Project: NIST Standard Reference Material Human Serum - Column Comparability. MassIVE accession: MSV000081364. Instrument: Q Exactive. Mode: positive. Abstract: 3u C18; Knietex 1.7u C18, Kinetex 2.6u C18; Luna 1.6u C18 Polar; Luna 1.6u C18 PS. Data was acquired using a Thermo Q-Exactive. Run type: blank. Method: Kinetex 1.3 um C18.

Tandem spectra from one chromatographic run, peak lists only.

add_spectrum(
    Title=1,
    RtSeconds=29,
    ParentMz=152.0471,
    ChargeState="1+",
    mz_values=[152.0470, 146.0294, 130.0159, 129.9789, 129.0202, 128.0190, 118.0349, 113.9635, 111.9682, 105.0033, 102.0221, 100.0244, 97.0090, 88.9523, 88.0231, 84.9596, 83.0487, 70.9420, 59.0733, 58.0656],
    intensity_values=[100, 5, 4, 10, 12, 35, 5, 4, 17, 12, 3, 15, 6, 3, 3, 6, 3, 5, 24, 16]
)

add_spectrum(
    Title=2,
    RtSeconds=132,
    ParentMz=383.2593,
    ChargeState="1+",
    mz_values=[383.2591, 365.2516, 311.8894, 212.2569, 189.9879, 154.8673, 140.0680, 115.0754, 90.9766, 74.8852, 59.0495],
    intensity_values=[100, 12, 4, 4, 3, 3, 6, 5, 7, 4, 8]
)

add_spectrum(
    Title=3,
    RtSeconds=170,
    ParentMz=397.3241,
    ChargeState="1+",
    mz_values=[397.3236, 380.3170, 379.3143, 53.9132],
    intensity_values=[25, 17, 100, 3]
)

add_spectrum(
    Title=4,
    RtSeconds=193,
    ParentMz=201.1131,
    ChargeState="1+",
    mz_values=[201.1148, 161.0950, 159.1584, 128.1433, 90.9767],
    intensity_values=[94, 6, 8, 100, 14]
)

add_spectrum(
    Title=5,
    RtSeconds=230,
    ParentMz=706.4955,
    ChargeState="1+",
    mz_values=[663.4513, 608.3931, 607.3920, 552.3290, 551.3268, 496.2700, 495.2660, 440.2077, 439.2026, 383.1397, 355.2454, 327.0775, 198.0087, 158.1451, 116.9851, 93.9034, 68.0304, 57.0703, 57.0659],
    intensity_values=[29, 17, 41, 7, 52, 20, 100, 14, 54, 32, 3, 17, 3, 3, 3, 3, 3, 12, 2]
)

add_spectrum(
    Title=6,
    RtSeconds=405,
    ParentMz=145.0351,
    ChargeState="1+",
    mz_values=[145.0352, 138.9915, 123.0226, 122.0191, 121.9661, 120.9807, 120.0235, 119.9753, 118.9673, 116.9719, 104.0084, 103.9556, 102.9702, 98.0964, 97.0076, 85.9629, 84.9597, 78.9972, 62.9294, 56.9652],
    intensity_values=[2, 2, 2, 100, 37, 18, 1, 1, 4, 3, 2, 3, 29, 2, 9, 2, 92, 1, 5, 4]
)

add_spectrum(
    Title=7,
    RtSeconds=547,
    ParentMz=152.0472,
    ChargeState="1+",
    mz_values=[152.0472, 146.0297, 141.9814, 129.9791, 129.0206, 128.0191, 122.0190, 118.0343, 113.9639, 111.9682, 110.0717, 107.9595, 105.0033, 100.0242, 88.0038, 86.9928, 84.9596, 70.9421, 59.0733, 58.0656],
    intensity_values=[100, 4, 3, 5, 6, 30, 4, 5, 4, 13, 3, 4, 7, 16, 3, 4, 12, 5, 32, 19]
)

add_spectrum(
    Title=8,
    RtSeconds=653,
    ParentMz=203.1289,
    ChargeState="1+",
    mz_values=[203.1314, 187.0977, 186.1019, 172.9501, 163.0975, 162.1025, 161.0831, 142.0939, 122.0713, 121.0764, 56.9303, 53.0796],
    intensity_values=[100, 17, 14, 8, 10, 18, 8, 7, 13, 13, 6, 6]
)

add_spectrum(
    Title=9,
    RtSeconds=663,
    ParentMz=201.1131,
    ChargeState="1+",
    mz_values=[201.1145, 177.1817, 160.0879, 128.1433, 90.9766, 74.8941, 66.0447],
    intensity_values=[58, 4, 7, 100, 17, 3, 3]
)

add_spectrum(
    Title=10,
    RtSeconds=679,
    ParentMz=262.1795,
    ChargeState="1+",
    mz_values=[262.1797, 229.8088, 58.0657],
    intensity_values=[100, 6, 23]
)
